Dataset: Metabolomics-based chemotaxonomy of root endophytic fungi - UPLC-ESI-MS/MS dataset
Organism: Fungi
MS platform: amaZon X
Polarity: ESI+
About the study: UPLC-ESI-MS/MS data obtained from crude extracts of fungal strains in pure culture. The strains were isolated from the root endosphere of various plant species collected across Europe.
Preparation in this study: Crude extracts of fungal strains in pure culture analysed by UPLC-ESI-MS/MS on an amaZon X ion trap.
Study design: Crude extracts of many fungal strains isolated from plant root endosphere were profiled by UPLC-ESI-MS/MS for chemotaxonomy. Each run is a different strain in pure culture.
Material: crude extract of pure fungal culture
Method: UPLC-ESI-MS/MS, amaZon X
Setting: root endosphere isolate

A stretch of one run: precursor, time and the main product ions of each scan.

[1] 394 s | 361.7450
strong (>30%): 272.255 296.261 308.273 314.300 326.259 344.295
medium (5-30%): 254.236 255.279 273.288 297.286 306.293 309.296 324.295 327.250 342.268 343.280 345.256
weak (<5%): 274.232 300.255 307.229 315.243 325.190

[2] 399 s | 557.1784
strong (>30%): 525.016 525.986 538.972 541.954 555.201
medium (5-30%): 497.051 526.999 527.989 529.037 529.996 539.986 542.951 543.985
weak (<5%): 497.954 513.023 540.972

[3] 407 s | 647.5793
strong (>30%): 603.289 629.290
medium (5-30%): 500.273 557.308 558.331 575.245 585.262 601.285 602.336 604.285 605.263 611.246 619.306 630.301 631.312
weak (<5%): 506.303 559.246 576.353 583.339 620.329

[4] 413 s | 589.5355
strong (>30%): 322.154 393.200
medium (5-30%): 181.088 209.092 268.133 323.150 381.195 394.193 476.201
weak (<5%): 293.719 393.856

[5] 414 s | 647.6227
strong (>30%): 603.277 604.255 629.295
medium (5-30%): 472.334 500.295 501.321 557.304 558.258 575.314 583.305 585.236 601.305 605.321 611.308 619.324 630.339
weak (<5%): 506.353 576.325 584.305 586.249 602.300 612.231 620.258 631.312

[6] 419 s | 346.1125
strong (>30%): 310.288 328.264
medium (5-30%): 254.289 272.194 284.261 292.299 293.219 308.216 311.292 326.297 329.305
weak (<5%): 255.191 273.190 309.263 327.181

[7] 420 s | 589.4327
strong (>30%): 322.155 393.195 509.955 512.005 527.981 537.968 542.013 569.965
medium (5-30%): 181.143 209.088 260.979 268.138 323.097 381.149 392.787 475.227 476.204 478.325 506.291 508.965 510.987 512.982 526.032 527.039 527.237 528.989 538.980 542.973 543.985 555.930 556.967 571.190 573.315
weak (<5%): 261.816 540.974 573.084

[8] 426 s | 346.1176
strong (>30%): 310.273 328.280
medium (5-30%): 254.260 272.224 292.268 293.251 298.266 308.294 311.277 326.272 327.237 329.259
weak (<5%): 266.314 273.223 284.316

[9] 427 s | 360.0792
strong (>30%): 270.198 324.237 342.282
medium (5-30%): 205.130 224.274 240.185 241.233 252.181 258.233 271.177 288.259 289.215 306.242 307.263 325.241 340.251 343.266
weak (<5%): 135.076 242.166 308.152 322.256 341.198

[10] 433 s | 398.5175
strong (>30%): 115.009 131.045 133.078 142.996 157.076 159.151 173.024 175.000 183.085 253.132 327.195 328.389 368.360 380.196 382.302 383.274
medium (5-30%): 142.114 145.058 150.146 155.111 162.053 174.147 185.159 185.970 197.157 198.053 211.113 212.088 213.865 232.053 325.334 355.084 368.836 369.428 388.116 396.407

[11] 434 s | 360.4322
strong (>30%): 324.265 342.286
medium (5-30%): 240.208 258.206 270.238 280.232 282.277 283.255 286.332 288.180 289.243 298.300 306.261 307.281 323.300 325.297 340.251 341.243 343.272
weak (<5%): 205.137 224.180 247.256 252.153 268.257 281.216 308.245 322.336

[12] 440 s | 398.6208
strong (>30%): 157.080 253.154 327.219 380.278 382.254 383.316
medium (5-30%): 127.975 131.115 133.060 143.051 145.024 147.101 159.131 161.072 169.178 183.070 197.017 211.073 211.959 234.960 254.265 257.869 271.178 293.154 328.214 338.227 352.219 364.182 367.272 371.168 374.694 379.235 381.236 388.163 391.897 396.419

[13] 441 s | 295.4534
strong (>30%): 109.117 123.126 125.084 137.128 153.045 155.039 167.051 189.079 193.027 207.026 217.156 245.094 263.082 277.241
medium (5-30%): 111.019 121.040 133.086 135.174 147.058 149.119 151.149 159.096 161.073 163.079 175.079 177.032 193.986 198.989 203.043 221.097 227.003 235.096 249.158 268.834 276.125 278.167

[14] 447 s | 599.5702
strong (>30%): 499.259 555.165 569.006
medium (5-30%): 255.115 273.074 304.973 322.213 326.897 354.100 369.244 390.084 402.117 405.018 423.289 453.265 467.207 469.374 493.211 494.220 508.321 511.126 513.149 534.934 537.223 541.365 554.060 556.193 557.306 567.955 573.116 576.147 580.094 580.981 581.883 583.047 590.393

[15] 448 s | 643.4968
strong (>30%): 545.238 599.254 617.382 627.365
medium (5-30%): 187.157 196.146 197.095 303.215 346.155 354.111 366.992 368.168 382.153 405.154 418.192 430.308 465.282 467.281 504.280 511.252 528.355 556.247 557.181 569.416 573.274 580.964 581.277 584.963 596.961 600.259 613.252 623.230 623.975 624.217 624.380 625.166

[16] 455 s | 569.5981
strong (>30%): 509.257 510.238
medium (5-30%): 353.150 511.207

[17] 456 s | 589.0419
strong (>30%): 530.963
medium (5-30%): 322.047 389.210 528.993 529.985 532.009 532.991 556.954 557.991 570.986 574.934
weak (<5%): 527.156 544.146 554.455 559.235 572.228 573.028

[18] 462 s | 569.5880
strong (>30%): 509.285
medium (5-30%): 353.172 510.316 511.252 538.944 553.025
weak (<5%): 555.935

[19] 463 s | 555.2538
strong (>30%): 523.006 523.980
medium (5-30%): 524.972

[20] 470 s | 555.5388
strong (>30%): 523.021 523.979
medium (5-30%): 511.188 524.980 537.096 539.035 541.952
weak (<5%): 355.186 498.884 525.948 526.931 535.958 537.543 544.488

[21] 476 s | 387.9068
strong (>30%): 314.273 352.295 368.272 370.270
medium (5-30%): 315.229 326.313 340.322 350.330 351.343 353.275 369.293 371.282
weak (<5%): 334.317

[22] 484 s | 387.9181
strong (>30%): 352.301 368.294 370.297
medium (5-30%): 296.225 314.299 334.268 342.247 350.216 353.327 369.305 371.298
weak (<5%): 298.250 310.271 315.254 316.216 324.288 326.300

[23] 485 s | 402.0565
strong (>30%): 300.216 312.199 330.220 366.293 384.276
medium (5-30%): 282.164 283.261 284.177 294.267 301.268 313.204 331.210 348.249 349.121 367.210 382.274 383.264 385.236 385.358
weak (<5%): 322.192 367.991 371.208

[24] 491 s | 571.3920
strong (>30%): 510.983 555.980 556.939
medium (5-30%): 512.000 513.015 538.993 540.018 540.911 557.960
weak (<5%): 528.050

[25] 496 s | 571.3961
strong (>30%): 556.000 556.981
medium (5-30%): 511.005 512.016 538.970 540.003 540.991 557.959
weak (<5%): 512.978

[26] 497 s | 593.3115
strong (>30%): 561.956 562.905 564.972 577.223 577.987
medium (5-30%): 413.207 471.178 489.186 490.030 517.928 518.915 519.986 531.811 533.013 533.927 546.895 547.887 551.679 560.961 563.393 563.973 565.980 570.959 575.308 576.340 578.955
weak (<5%): 239.208 283.078 460.991 506.073 521.099 535.147 546.115 548.996 574.343 578.497

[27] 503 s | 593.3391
strong (>30%): 577.252 577.973
medium (5-30%): 425.217 512.311 532.939 542.923 543.992 546.948 547.992 560.962 561.988 562.918 563.996 565.002 565.948 575.026 578.946
weak (<5%): 177.083 383.243 489.212 534.004 548.947 549.989 574.182 575.425

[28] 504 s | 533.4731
strong (>30%): 372.306 387.261 405.310 488.250 489.254 516.248
medium (5-30%): 189.056 215.126 239.039 283.140 295.117 339.069 354.300 363.153 386.347 388.256 406.282 445.156 450.168 487.083 490.344 497.293 502.710 513.916 514.359 515.187 516.965 517.263
weak (<5%): 177.068 306.101 469.154 472.208 480.397 509.928 523.584 524.366

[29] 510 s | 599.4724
strong (>30%): 196.131 415.209 487.185 540.995 555.223 556.291 568.987 580.372 580.976 582.202 585.946
medium (5-30%): 214.114 339.930 342.091 384.272 387.169 411.292 423.174 433.211 451.177 452.328 455.217 457.091 471.223 473.293 482.152 533.004 542.061 554.271 555.015 561.595 570.992 581.405 583.094 583.421 584.296

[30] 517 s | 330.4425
strong (>30%): 312.312
medium (5-30%): 294.327 295.278 313.303
weak (<5%): 310.293

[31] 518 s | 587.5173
strong (>30%): 330.966 526.970 554.991 555.956
medium (5-30%): 302.977 331.990 459.226 527.995 529.019 558.981 570.221
weak (<5%): 285.040 303.961 426.266 437.150 441.269 522.965 530.992 542.045 542.243 543.248 556.947 571.192

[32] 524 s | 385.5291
strong (>30%): 367.231
medium (5-30%): 225.148 235.168 237.139 241.154 243.167 253.135 255.136 259.113 267.182 271.124 273.139 309.228 337.183 349.253 350.263 355.222 368.230
weak (<5%): 159.128 187.126 199.128 209.129 211.119 213.141 221.174 223.135 227.124 239.123 249.141 265.119 281.152 283.135 293.166 327.146 331.246 339.255

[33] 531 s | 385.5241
strong (>30%): 367.228
medium (5-30%): 159.108 199.119 213.155 223.080 225.222 235.207 241.106 253.107 255.146 257.152 259.183 271.157 273.136 291.165 309.102 310.207 313.220 327.224 337.197 349.253 350.219 351.225 355.225 368.232
weak (<5%): 265.146 267.083 277.144 279.167 281.217 283.272 295.144 331.175 356.181 357.215 366.176

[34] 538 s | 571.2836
strong (>30%): 555.977
medium (5-30%): 511.001 512.010 539.012 539.967 541.021 555.069 556.926 557.939
weak (<5%): 512.973 542.029 553.055

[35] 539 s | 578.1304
strong (>30%): 280.086 465.177
medium (5-30%): 281.106 298.095 393.168 466.179
weak (<5%): 190.069 467.141

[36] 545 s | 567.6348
strong (>30%): 318.219 550.240
medium (5-30%): 214.104 215.123 232.061 319.214 421.253 549.309 551.246
weak (<5%): 336.179 456.158 532.257

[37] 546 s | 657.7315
strong (>30%): 232.030 375.191 398.266 426.305 511.309 639.290 640.293 641.235
medium (5-30%): 198.141 211.124 215.141 283.149 284.311 301.195 357.153 365.187 423.016 424.980 427.212 443.382 451.196 493.185 512.261 528.320 529.304 531.208 532.258 535.115 597.928 612.885 614.289 622.157 623.222 639.476 641.392 642.226

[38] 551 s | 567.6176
strong (>30%): 318.207 550.254
medium (5-30%): 214.085 215.025 232.082 319.220 336.222 549.277 551.266
weak (<5%): 290.192 320.185 354.218 421.120 436.997 532.292

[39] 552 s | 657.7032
strong (>30%): 232.133 426.264 511.337 639.371 640.308 641.278
medium (5-30%): 215.105 220.022 249.119 283.128 284.116 301.174 339.195 357.143 357.334 375.237 383.058 398.305 399.243 408.255 409.350 424.116 443.327 451.205 493.253 507.025 512.344 527.257 529.199 531.240 554.210 599.240 612.842 622.330 629.339 642.273

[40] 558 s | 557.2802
strong (>30%): 525.046 539.032 540.040
medium (5-30%): 513.086 526.036 527.055 540.979
weak (<5%): 528.029
